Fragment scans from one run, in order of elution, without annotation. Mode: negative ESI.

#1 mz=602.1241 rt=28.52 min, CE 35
mass_to_charge <- c(210.9859, 225.0448, 323.0892, 362.1904, 376.1794, 377.2532, 382.0847, 418.2403, 430.1302, 451.2755, 458.1855, 472.2218, 490.2133, 494.3036, 556.0506, 559.2137, 584.3581)
relInt <- c(90, 125, 16, 496, 102, 25, 12, 29, 20, 51, 11, 64, 999, 11, 18, 90, 27)

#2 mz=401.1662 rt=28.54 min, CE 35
mass_to_charge <- c(180.9979, 265.0454, 325.0066, 333.1335, 355.2100, 383.0959)
relInt <- c(18, 428, 255, 10, 999, 41)

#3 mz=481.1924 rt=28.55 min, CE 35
mass_to_charge <- c(160.9149, 179.0615, 257.2295, 301.0390, 341.3372, 359.2026, 361.0859, 363.2787, 365.2869, 371.2246, 391.0823, 392.9872, 395.1097, 433.2481, 435.1486, 437.2055, 447.2467, 463.2591)
relInt <- c(112, 276, 113, 143, 117, 404, 954, 338, 170, 123, 177, 119, 115, 118, 119, 112, 154, 999)

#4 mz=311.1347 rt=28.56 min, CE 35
mass_to_charge <- c(113.1121, 114.0200, 146.1821, 160.9933, 178.8908, 191.1693, 207.0596, 219.1612, 225.1007, 238.8831, 243.1271, 251.1894, 265.1584, 267.1498, 293.1372, 295.9990)
relInt <- c(13, 21, 13, 12, 20, 15, 11, 27, 24, 14, 27, 11, 999, 21, 38, 11)

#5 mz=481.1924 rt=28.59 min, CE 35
mass_to_charge <- c(178.9947, 251.1531, 274.9763, 283.1304, 301.1524, 306.0919, 335.1382, 358.2990, 361.0779, 363.2555, 371.1495, 391.2001, 394.3872, 407.9834, 419.1131, 437.2036, 438.3596, 463.0957)
relInt <- c(141, 93, 109, 218, 132, 167, 113, 100, 916, 620, 268, 152, 141, 87, 118, 277, 93, 999)

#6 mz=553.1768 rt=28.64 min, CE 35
mass_to_charge <- c(289.0065, 340.7509, 367.0185, 403.0816, 404.3052, 435.3525, 447.1843, 448.0964, 457.2953, 465.5179, 482.2125, 507.2314, 508.2868, 509.2888, 517.1804, 532.1584, 534.5009, 535.5096)
relInt <- c(47, 75, 63, 42, 41, 117, 96, 42, 42, 42, 52, 999, 46, 253, 64, 65, 194, 210)

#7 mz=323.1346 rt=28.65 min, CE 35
mass_to_charge <- c(100.9518, 112.9665, 119.0498, 124.9723, 131.0332, 132.9888, 143.0982, 149.0309, 161.0621, 178.9934, 183.0039, 219.0208, 237.0521, 263.0872, 277.0659, 281.1320, 293.1666, 305.1935)
relInt <- c(379, 507, 758, 146, 179, 79, 855, 145, 828, 999, 117, 106, 217, 422, 139, 112, 357, 769)

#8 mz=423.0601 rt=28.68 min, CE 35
mass_to_charge <- c(118.9843, 135.1185, 163.0542, 180.9591, 198.9491, 215.0044, 242.9361, 259.1386, 261.0082, 308.2224, 328.2076, 343.1772, 357.2977, 358.0063, 375.8564, 378.0948, 379.2609, 405.0835)
relInt <- c(20, 21, 17, 63, 837, 311, 103, 13, 999, 14, 14, 146, 14, 29, 131, 13, 24, 19)

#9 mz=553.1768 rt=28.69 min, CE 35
mass_to_charge <- c(191.0989, 301.2115, 306.1487, 310.8716, 371.6611, 375.1815, 376.4406, 447.0658, 462.1055, 492.9807, 501.4042, 507.1412, 508.5288, 509.2997, 518.3951, 533.4687, 534.4279, 535.2512)
relInt <- c(55, 34, 30, 30, 47, 29, 54, 49, 69, 47, 76, 999, 160, 119, 72, 32, 26, 178)

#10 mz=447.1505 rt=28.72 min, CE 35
mass_to_charge <- c(191.0779, 233.0497, 293.1163, 353.1370, 429.2227)
relInt <- c(19, 35, 472, 35, 999)

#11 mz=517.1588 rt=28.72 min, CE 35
mass_to_charge <- c(305.1066, 307.2156, 323.2347, 419.1586, 421.2425, 437.1599, 457.2892, 463.2759, 471.2872, 481.1824, 499.2069)
relInt <- c(28, 17, 198, 38, 13, 28, 17, 12, 19, 81, 999)

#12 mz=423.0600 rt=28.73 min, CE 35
mass_to_charge <- c(118.9924, 135.0380, 163.0961, 181.0566, 198.9959, 214.9928, 243.0131, 259.0377, 261.0357, 303.1644, 343.2260, 358.0922, 375.3019, 376.0345, 377.1121, 379.2142, 405.1730)
relInt <- c(19, 13, 14, 58, 901, 305, 136, 13, 999, 17, 131, 14, 24, 44, 13, 27, 19)

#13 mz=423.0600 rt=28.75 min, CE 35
mass_to_charge <- c(119.0913, 135.0200, 163.0546, 180.9685, 199.0993, 214.9762, 242.9023, 259.0205, 261.0908, 343.1381, 357.2343, 358.1057, 363.0725, 376.1697, 377.1751, 379.1115)
relInt <- c(34, 13, 21, 51, 860, 310, 126, 16, 999, 124, 13, 18, 10, 46, 24, 31)

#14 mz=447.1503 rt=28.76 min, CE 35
mass_to_charge <- c(148.9662, 191.0606, 233.0746, 293.1469, 353.1749, 429.1369)
relInt <- c(13, 12, 25, 464, 44, 999)

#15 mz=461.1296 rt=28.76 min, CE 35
mass_to_charge <- c(160.9770, 281.0890, 285.0779, 294.9440, 299.0223, 340.9763, 414.2205, 417.1769, 443.1907)
relInt <- c(37, 12, 125, 17, 30, 17, 13, 999, 186)

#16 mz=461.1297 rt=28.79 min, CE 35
mass_to_charge <- c(160.9379, 281.0521, 285.1434, 294.9247, 299.0543, 341.1641, 414.2905, 417.1672, 443.0853)
relInt <- c(48, 13, 122, 12, 32, 13, 10, 999, 183)

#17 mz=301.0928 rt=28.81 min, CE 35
mass_to_charge <- c(101.0692, 113.0207, 124.0685, 139.0219, 142.9835, 149.0243, 161.0002, 165.1092, 169.0732, 181.0687, 191.1156, 193.1165, 205.1192, 223.0236, 255.0536, 265.1208, 271.1367, 283.0866)
relInt <- c(107, 132, 169, 652, 66, 68, 999, 350, 105, 693, 143, 77, 86, 155, 66, 310, 78, 381)

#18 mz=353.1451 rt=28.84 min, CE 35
mass_to_charge <- c(112.9453, 130.9654, 142.9654, 159.0584, 161.0316, 221.0789, 233.1736, 267.2597, 293.2282, 335.1475)
relInt <- c(17, 13, 10, 12, 108, 999, 17, 11, 18, 52)

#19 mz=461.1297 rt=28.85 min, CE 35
mass_to_charge <- c(161.0482, 281.1288, 285.0235, 295.1491, 298.9730, 329.1811, 341.0348, 352.9568, 417.1293, 443.2095)
relInt <- c(49, 35, 144, 25, 80, 19, 32, 15, 999, 232)

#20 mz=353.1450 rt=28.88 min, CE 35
mass_to_charge <- c(101.0600, 112.9444, 159.0273, 160.9557, 221.0150, 232.9609, 267.1400, 293.2831, 335.1324)
relInt <- c(14, 23, 12, 119, 999, 24, 10, 12, 29)

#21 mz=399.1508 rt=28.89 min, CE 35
mass_to_charge <- c(160.9511, 178.9141, 218.9464, 237.0790, 265.1606, 266.1572, 267.2144, 269.7586, 275.8911, 278.8654, 293.2396, 316.2670, 353.1576, 354.9494, 363.1573, 369.1912, 379.1996, 381.2102)
relInt <- c(23, 21, 61, 296, 64, 61, 57, 20, 21, 26, 27, 21, 999, 31, 38, 28, 25, 214)

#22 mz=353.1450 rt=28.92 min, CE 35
mass_to_charge <- c(113.0711, 159.0953, 161.0239, 221.0847, 233.0557, 293.0535, 335.2478)
relInt <- c(16, 15, 110, 999, 18, 17, 21)

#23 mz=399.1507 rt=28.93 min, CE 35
mass_to_charge <- c(161.1191, 167.0587, 175.0752, 178.9419, 205.1805, 207.2658, 219.1304, 237.0634, 265.3134, 266.1453, 267.0504, 283.0127, 339.2036, 353.1665, 354.1426, 355.4229, 363.1873, 381.2170)
relInt <- c(30, 12, 17, 11, 19, 14, 37, 175, 58, 59, 46, 20, 31, 999, 15, 15, 25, 89)

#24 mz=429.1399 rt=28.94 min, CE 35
mass_to_charge <- c(124.9990, 148.9696, 161.0178, 191.0768, 233.0764, 263.0133, 266.0429, 293.1461, 295.0839, 296.1907, 339.1633, 350.9675, 367.2989, 369.3846, 383.0845, 384.2654, 410.2050, 411.2716)
relInt <- c(72, 73, 11, 54, 217, 11, 14, 999, 18, 22, 16, 18, 11, 16, 23, 25, 21, 11)

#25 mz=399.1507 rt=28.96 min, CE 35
mass_to_charge <- c(149.1503, 161.1103, 161.9999, 190.9637, 192.1661, 218.9101, 237.0900, 265.9771, 267.0882, 337.3378, 353.2559, 379.2557, 381.2305)
relInt <- c(13, 12, 11, 13, 14, 17, 172, 59, 78, 13, 999, 11, 55)

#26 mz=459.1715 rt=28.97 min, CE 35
mass_to_charge <- c(163.1048, 233.0988, 236.1403, 253.2462, 293.0869, 341.1106, 368.7278, 379.3784, 387.2942, 399.2050, 413.2166, 441.1031, 449.6902)
relInt <- c(16, 20, 12, 15, 72, 17, 15, 11, 11, 13, 999, 25, 25)

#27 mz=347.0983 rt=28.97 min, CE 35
mass_to_charge <- c(160.9821, 166.0241, 167.0031, 182.0750, 183.1297, 184.1428, 184.9823, 226.0334, 227.0828, 301.0409, 303.1105, 328.0366, 329.0789)
relInt <- c(17, 999, 194, 300, 57, 14, 14, 107, 28, 915, 10, 216, 69)

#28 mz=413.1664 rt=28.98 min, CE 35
mass_to_charge <- c(124.9938, 143.0588, 159.1558, 160.9596, 233.0396, 281.1383, 282.1016, 293.1125, 366.2991, 369.0498, 395.2285)
relInt <- c(12, 14, 18, 152, 47, 999, 15, 50, 10, 35, 17)

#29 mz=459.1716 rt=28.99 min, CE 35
mass_to_charge <- c(197.2062, 241.0294, 269.2752, 291.0258, 293.0721, 297.2077, 312.0510, 326.8918, 340.8433, 369.2991, 371.1876, 387.2960, 398.4616, 399.1209, 413.3389, 421.2184, 429.1552, 441.2787)
relInt <- c(16, 16, 21, 21, 24, 20, 24, 11, 15, 16, 22, 30, 18, 19, 999, 33, 20, 118)

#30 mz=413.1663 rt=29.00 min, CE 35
mass_to_charge <- c(125.1068, 130.9943, 161.0260, 191.1939, 233.0172, 281.0958, 281.7040, 293.1907, 352.0235, 366.0921, 369.1790, 395.1365)
relInt <- c(13, 13, 171, 13, 75, 999, 10, 43, 19, 15, 28, 29)

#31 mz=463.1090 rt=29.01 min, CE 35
mass_to_charge <- c(149.9681, 166.9979, 168.0624, 169.0796, 179.0213, 223.0981, 269.1499, 287.2002, 299.1937, 301.1600, 313.0858, 331.1580, 373.1375, 416.2831, 417.1455, 418.2531, 419.1534, 445.1234)
relInt <- c(42, 75, 208, 67, 36, 34, 67, 115, 36, 308, 71, 999, 28, 28, 95, 58, 70, 565)

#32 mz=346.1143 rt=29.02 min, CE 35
mass_to_charge <- c(164.9949, 166.0146, 182.0049, 226.0876, 302.0502, 327.9185)
relInt <- c(12, 999, 314, 86, 12, 170)

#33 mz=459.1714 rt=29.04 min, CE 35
mass_to_charge <- c(234.1191, 252.9940, 282.7684, 292.9748, 295.1611, 339.2486, 341.8594, 367.8940, 387.4397, 397.2160, 398.9792, 413.2143, 415.1142, 423.2208, 424.3188, 426.1150, 441.3160, 442.2650)
relInt <- c(27, 22, 37, 76, 25, 23, 29, 30, 107, 23, 21, 999, 23, 44, 23, 23, 34, 106)

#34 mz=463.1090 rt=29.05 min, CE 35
mass_to_charge <- c(149.0682, 150.1039, 166.9944, 168.0107, 169.0180, 179.1070, 205.0751, 223.0911, 269.1609, 287.1891, 301.2074, 313.1891, 331.1379, 373.1603, 416.3553, 417.2383, 419.2726, 445.1299)
relInt <- c(18, 21, 85, 213, 70, 59, 20, 46, 56, 161, 174, 73, 999, 26, 26, 66, 80, 554)

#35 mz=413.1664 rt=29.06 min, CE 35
mass_to_charge <- c(125.0103, 131.1063, 161.0880, 232.9637, 281.0710, 293.1120, 367.1876, 369.1843, 395.1266)
relInt <- c(11, 17, 141, 63, 999, 41, 29, 48, 39)

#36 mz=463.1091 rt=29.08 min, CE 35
mass_to_charge <- c(151.0728, 166.9306, 168.0165, 169.0530, 179.1188, 211.0679, 223.0524, 269.1294, 287.0924, 301.1040, 313.2006, 331.1183, 343.1289, 401.1871, 417.1646, 418.1341, 419.1946, 445.0962)
relInt <- c(20, 70, 237, 66, 47, 26, 41, 74, 119, 84, 62, 999, 35, 20, 77, 23, 78, 592)

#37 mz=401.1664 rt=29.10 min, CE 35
mass_to_charge <- c(147.0662, 181.0377, 191.0513, 209.0432, 221.0865, 237.1585, 239.0409, 249.1656, 261.1010, 265.1452, 278.9755, 303.1903, 315.0738, 325.0921, 355.2316, 356.8901, 371.2478, 383.1261)
relInt <- c(26, 113, 53, 42, 28, 21, 23, 119, 26, 95, 67, 32, 19, 36, 999, 66, 29, 54)

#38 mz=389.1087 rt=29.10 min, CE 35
mass_to_charge <- c(164.0089, 178.9270, 197.1024, 227.0385, 353.2146, 359.1038)
relInt <- c(20, 36, 376, 999, 11, 428)

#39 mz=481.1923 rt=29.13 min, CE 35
mass_to_charge <- c(251.0638, 340.1404, 353.1868, 359.1479, 360.3694, 361.2183, 363.2678, 371.3644, 391.0548, 393.3199, 395.0492, 418.8533, 421.2289, 433.3839, 435.2448, 437.1255, 446.2586, 463.2763)
relInt <- c(79, 71, 82, 166, 91, 680, 999, 87, 171, 61, 121, 114, 197, 143, 233, 210, 149, 374)

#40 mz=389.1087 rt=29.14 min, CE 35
mass_to_charge <- c(164.0467, 179.0351, 181.9277, 197.0864, 227.0077, 359.1986)
relInt <- c(28, 35, 15, 388, 999, 456)

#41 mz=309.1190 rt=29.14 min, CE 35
mass_to_charge <- c(101.0024, 112.9276, 119.0091, 124.9600, 129.0711, 130.9394, 142.8954, 146.0995, 147.0213, 161.0159, 178.9643, 191.0551, 217.1829, 243.1817, 245.2648, 263.1582, 280.9807, 291.1166)
relInt <- c(665, 684, 999, 126, 537, 206, 361, 361, 540, 211, 262, 120, 613, 148, 235, 252, 117, 212)

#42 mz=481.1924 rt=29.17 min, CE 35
mass_to_charge <- c(167.0329, 190.7901, 319.1666, 341.0673, 353.1913, 361.2057, 363.1974, 365.4307, 391.1766, 393.2971, 413.0506, 420.9660, 432.9451, 435.1131, 436.4258, 437.1139, 449.1021, 463.2458)
relInt <- c(55, 53, 141, 99, 57, 589, 999, 80, 280, 53, 74, 99, 97, 225, 94, 143, 73, 408)

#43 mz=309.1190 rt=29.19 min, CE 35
mass_to_charge <- c(88.9556, 100.9497, 112.9637, 118.9489, 128.9685, 130.9614, 142.9167, 146.1057, 147.0690, 148.8655, 160.9774, 179.0046, 217.0999, 237.0403, 243.1932, 245.2466, 263.1779, 291.1010)
relInt <- c(234, 759, 965, 999, 472, 163, 668, 405, 537, 130, 248, 227, 446, 132, 202, 231, 475, 297)

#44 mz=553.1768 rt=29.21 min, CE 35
mass_to_charge <- c(254.0240, 375.9859, 423.3277, 435.2486, 442.1675, 454.7847, 465.0289, 466.2057, 467.1926, 468.6935, 493.3989, 500.2145, 507.1481, 508.5620, 509.2858, 517.8090, 534.0797, 535.3100)
relInt <- c(35, 50, 32, 55, 32, 59, 32, 46, 114, 67, 60, 44, 999, 246, 377, 38, 141, 148)

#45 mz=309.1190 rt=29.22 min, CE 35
mass_to_charge <- c(89.0564, 100.9871, 113.0331, 118.9963, 129.0639, 130.8715, 143.0305, 146.0658, 147.0562, 161.0115, 178.9405, 217.1843, 237.1211, 245.1915, 263.1799, 273.0277, 281.0170, 291.2230)
relInt <- c(146, 846, 999, 913, 631, 173, 647, 325, 411, 225, 193, 381, 83, 187, 360, 83, 92, 134)

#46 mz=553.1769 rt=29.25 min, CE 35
mass_to_charge <- c(254.2727, 323.0269, 377.3879, 390.8289, 396.8965, 422.9932, 434.9111, 455.0052, 467.2996, 493.0662, 500.1680, 507.1127, 508.1752, 509.2662, 518.2722, 519.1221, 534.2680, 535.2376)
relInt <- c(39, 65, 60, 71, 39, 49, 47, 168, 55, 47, 64, 999, 168, 307, 65, 65, 100, 225)

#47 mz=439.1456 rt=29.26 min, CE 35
mass_to_charge <- c(157.0468, 161.0446, 175.0626, 263.1228, 276.8274, 307.0734, 320.9449, 337.1391, 351.2312, 361.0733, 377.1046, 379.2393, 393.3536, 397.0393, 403.0938, 420.1937, 421.1322, 421.8524)
relInt <- c(73, 324, 500, 759, 60, 66, 137, 55, 128, 57, 242, 821, 74, 95, 135, 92, 999, 72)

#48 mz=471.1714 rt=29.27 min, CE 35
mass_to_charge <- c(145.0737, 150.1727, 295.1321, 313.2836, 321.1712, 343.2290, 353.0794, 384.7297, 388.9076, 407.1341, 409.1484, 411.2842, 425.2497, 427.2094, 443.2118, 453.0968)
relInt <- c(18, 15, 23, 17, 14, 57, 999, 19, 11, 12, 10, 19, 57, 32, 11, 24)

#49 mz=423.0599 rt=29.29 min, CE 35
mass_to_charge <- c(119.0654, 135.0123, 163.0201, 181.1019, 198.9563, 215.0062, 241.1556, 242.8707, 259.1701, 261.0064, 303.1346, 343.1548, 377.1623, 379.2852, 405.3601)
relInt <- c(34, 19, 18, 64, 891, 359, 11, 142, 17, 999, 15, 141, 12, 41, 15)

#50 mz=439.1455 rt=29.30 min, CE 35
mass_to_charge <- c(157.0101, 160.9440, 174.9756, 263.0475, 303.3342, 321.2324, 333.2653, 337.3470, 351.0920, 377.2011, 379.1944, 381.0020, 394.7097, 397.2456, 403.2356, 406.7743, 421.2445, 425.2278)
relInt <- c(100, 159, 287, 601, 50, 168, 72, 45, 178, 234, 854, 52, 103, 90, 121, 44, 999, 64)

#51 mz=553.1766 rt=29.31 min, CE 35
mass_to_charge <- c(363.1921, 391.1405, 394.3388, 423.1161, 434.1924, 435.1254, 455.3718, 463.1253, 505.9002, 507.1506, 508.2338, 509.3417, 511.2851, 518.3538, 523.0700, 534.1735, 535.2390, 543.8671)
relInt <- c(38, 31, 49, 32, 28, 82, 49, 51, 27, 999, 54, 363, 64, 40, 44, 78, 173, 28)

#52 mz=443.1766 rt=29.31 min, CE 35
mass_to_charge <- c(137.0047, 175.1133, 250.8655, 305.9711, 306.9006, 355.3250, 356.9012, 381.1535, 397.2883, 399.2348, 425.0894)
relInt <- c(19, 43, 16, 24, 16, 11, 21, 24, 999, 25, 301)

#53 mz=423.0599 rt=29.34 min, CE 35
mass_to_charge <- c(119.1185, 135.0186, 163.1251, 181.1548, 199.0259, 215.1160, 222.9383, 242.8824, 259.0163, 261.0154, 303.1520, 343.1158, 377.1444, 379.2477, 405.2352)
relInt <- c(26, 11, 19, 48, 876, 290, 10, 158, 17, 999, 29, 120, 11, 35, 17)

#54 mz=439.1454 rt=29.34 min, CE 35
mass_to_charge <- c(128.9683, 143.1424, 156.9680, 159.1504, 160.9891, 174.9896, 263.1690, 303.2266, 321.2203, 351.2465, 359.2234, 377.2887, 379.2036, 393.1846, 395.1941, 397.0518, 403.2818, 421.2729)
relInt <- c(40, 21, 126, 38, 171, 313, 474, 42, 81, 126, 42, 263, 710, 49, 46, 46, 44, 999)

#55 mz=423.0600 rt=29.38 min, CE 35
mass_to_charge <- c(119.0513, 134.9572, 163.1279, 181.0636, 199.0184, 215.0414, 242.8969, 259.2054, 261.0120, 303.1284, 343.1842, 377.1913, 379.2661, 405.2866)
relInt <- c(29, 12, 27, 51, 879, 309, 134, 20, 999, 12, 164, 16, 29, 22)

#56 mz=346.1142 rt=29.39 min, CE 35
mass_to_charge <- c(160.8726, 165.9853, 182.1176, 183.0907, 184.0885, 226.1456, 299.0991, 300.0759, 302.1020, 327.9526)
relInt <- c(12, 999, 295, 31, 15, 73, 29, 20, 17, 166)

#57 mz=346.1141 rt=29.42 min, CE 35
mass_to_charge <- c(160.9782, 165.1853, 166.0319, 182.0305, 183.0539, 184.1419, 226.0974, 299.0402, 300.0403, 302.0641, 328.1707)
relInt <- c(20, 37, 999, 313, 37, 17, 70, 58, 25, 25, 127)

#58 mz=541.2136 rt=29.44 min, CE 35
mass_to_charge <- c(174.8973, 311.1449, 335.1182, 361.1804, 365.4205, 379.1113, 403.1971, 420.1450, 420.9406, 423.1339, 455.1852, 465.0457, 481.3965, 495.1670, 497.2167, 511.0502, 513.4673, 523.2689)
relInt <- c(18, 20, 20, 26, 16, 45, 19, 20, 35, 40, 25, 39, 42, 999, 72, 31, 16, 208)

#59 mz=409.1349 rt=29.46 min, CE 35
mass_to_charge <- c(156.9373, 160.9784, 165.0220, 175.0501, 178.8999, 233.0504, 347.3131, 349.0957, 361.1869, 363.1628, 373.2823, 391.1662)
relInt <- c(12, 23, 15, 35, 16, 51, 17, 54, 16, 999, 14, 101)

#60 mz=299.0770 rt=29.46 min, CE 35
mass_to_charge <- c(92.9659, 96.9113, 136.9129, 179.1182, 184.0697, 209.0716, 237.0654, 239.0224, 253.3039, 255.0626, 281.1625, 283.1641, 284.1221)
relInt <- c(25, 14, 971, 18, 38, 58, 72, 17, 47, 112, 114, 88, 999)

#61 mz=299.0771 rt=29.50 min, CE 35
mass_to_charge <- c(92.9675, 137.0168, 152.0694, 183.0735, 184.1600, 209.0721, 227.1871, 237.0912, 253.1423, 255.1674, 281.1482, 283.0214, 284.1438)
relInt <- c(64, 999, 17, 36, 31, 22, 13, 93, 22, 75, 67, 45, 837)

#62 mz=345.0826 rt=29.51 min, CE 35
mass_to_charge <- c(137.0759, 142.8172, 147.0276, 160.9005, 165.0960, 179.1652, 183.0674, 199.0251, 228.1199, 229.1313, 299.0535, 300.2539, 301.3126, 302.0849, 327.2395)
relInt <- c(34, 10, 21, 41, 47, 14, 120, 11, 25, 21, 999, 33, 30, 29, 14)

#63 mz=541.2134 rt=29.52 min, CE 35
mass_to_charge <- c(193.0510, 335.2097, 338.1543, 361.0506, 378.2529, 385.4282, 419.9662, 421.2251, 423.1198, 450.9535, 455.3686, 481.5202, 493.0412, 495.1979, 497.0976, 510.9171, 523.3459, 524.5336)
relInt <- c(19, 42, 19, 29, 25, 17, 21, 45, 39, 26, 30, 30, 28, 999, 218, 43, 150, 26)

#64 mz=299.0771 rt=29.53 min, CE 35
mass_to_charge <- c(92.8705, 137.0755, 183.1055, 184.0623, 208.9334, 237.2237, 239.0865, 255.0135, 281.0332, 283.0997, 284.1090)
relInt <- c(41, 999, 32, 45, 13, 35, 12, 53, 31, 30, 603)

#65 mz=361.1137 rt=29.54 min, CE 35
mass_to_charge <- c(112.8704, 142.9857, 151.1653, 153.0385, 159.0095, 161.0216, 169.0627, 178.9661, 180.9931, 199.0928, 232.1412, 253.1554, 271.0257, 299.1977, 313.2871, 314.9676, 317.0662, 343.1632)
relInt <- c(44, 38, 27, 79, 26, 60, 73, 57, 106, 52, 19, 148, 23, 17, 17, 158, 22, 999)

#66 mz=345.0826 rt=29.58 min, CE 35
mass_to_charge <- c(137.0602, 161.0636, 165.0498, 183.0198, 228.2645, 299.0565, 300.2034, 301.1750, 302.0352)
relInt <- c(32, 13, 13, 38, 14, 999, 27, 12, 12)

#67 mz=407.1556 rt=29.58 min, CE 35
mass_to_charge <- c(159.0437, 181.0906, 190.9037, 221.0196, 224.9532, 243.0229, 253.0591, 269.0733, 273.0403, 309.1513, 319.0109, 325.1040, 331.0371, 343.0054, 344.3879, 361.2007, 389.1970, 390.3764)
relInt <- c(20, 23, 37, 23, 18, 40, 56, 28, 19, 93, 50, 30, 29, 38, 19, 999, 58, 18)

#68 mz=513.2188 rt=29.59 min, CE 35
mass_to_charge <- c(188.9856, 291.2110, 337.1429, 341.0799, 351.1893, 395.2269, 453.2683, 467.1941, 495.1249)
relInt <- c(29, 26, 12, 133, 133, 62, 11, 999, 29)

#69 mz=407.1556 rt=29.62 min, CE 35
mass_to_charge <- c(123.0515, 158.9761, 244.9701, 278.3365, 289.2931, 300.9882, 307.0817, 309.3029, 315.2381, 320.8083, 323.3136, 329.3170, 341.1699, 343.3284, 347.2410, 361.2450, 363.1270, 371.9314)
relInt <- c(16, 16, 34, 20, 16, 35, 19, 43, 20, 45, 78, 32, 16, 75, 89, 999, 39, 25)

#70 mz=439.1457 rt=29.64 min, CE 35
mass_to_charge <- c(145.0475, 149.9341, 160.9837, 163.1022, 173.0854, 247.9596, 279.0980, 309.1788, 313.2599, 342.8945, 361.3221, 370.3828, 381.2510, 395.2372, 397.1507, 422.7192, 423.3759)
relInt <- c(21, 10, 27, 11, 19, 11, 134, 30, 22, 12, 10, 16, 38, 999, 121, 20, 70)

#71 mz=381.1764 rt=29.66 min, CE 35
mass_to_charge <- c(146.1029, 147.1493, 189.0807, 200.0844, 200.9424, 218.0018, 219.0566, 241.0299, 263.1677, 290.1555, 291.0703, 292.2098, 301.1706, 308.1838, 309.1987, 335.1692, 362.3156, 363.2864)
relInt <- c(377, 190, 28, 25, 21, 47, 56, 451, 23, 37, 58, 24, 24, 306, 578, 457, 352, 999)

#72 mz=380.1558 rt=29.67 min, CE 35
mass_to_charge <- c(146.0267, 161.0388, 200.2017, 218.1997, 263.1861, 290.2014, 308.1372, 362.2528)
relInt <- c(516, 17, 26, 40, 31, 128, 606, 999)

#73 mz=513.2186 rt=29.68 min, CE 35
mass_to_charge <- c(171.1539, 179.0945, 189.0007, 291.0153, 319.3527, 333.3406, 337.1652, 341.1501, 351.2013, 395.3067, 453.2562, 465.2242, 467.2020, 495.2704)
relInt <- c(10, 20, 36, 19, 12, 18, 33, 138, 165, 49, 32, 13, 999, 43)

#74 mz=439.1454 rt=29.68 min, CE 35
mass_to_charge <- c(131.0078, 145.1479, 161.1749, 177.0128, 265.1108, 268.2460, 279.2069, 293.0024, 309.2964, 312.0893, 381.1082, 395.2345, 397.1049, 399.4231, 423.3051)
relInt <- c(18, 15, 41, 10, 14, 25, 233, 10, 59, 10, 73, 999, 108, 14, 68)

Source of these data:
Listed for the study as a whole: Petroselinum crispum, blank sample
Acquired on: LTQ-FT (Thermo Fisher Scientific)
Run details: cultivar: Paramount; treatment: greenhouse grown; tissue: shoot
Title: LC-MS analysis of parsley
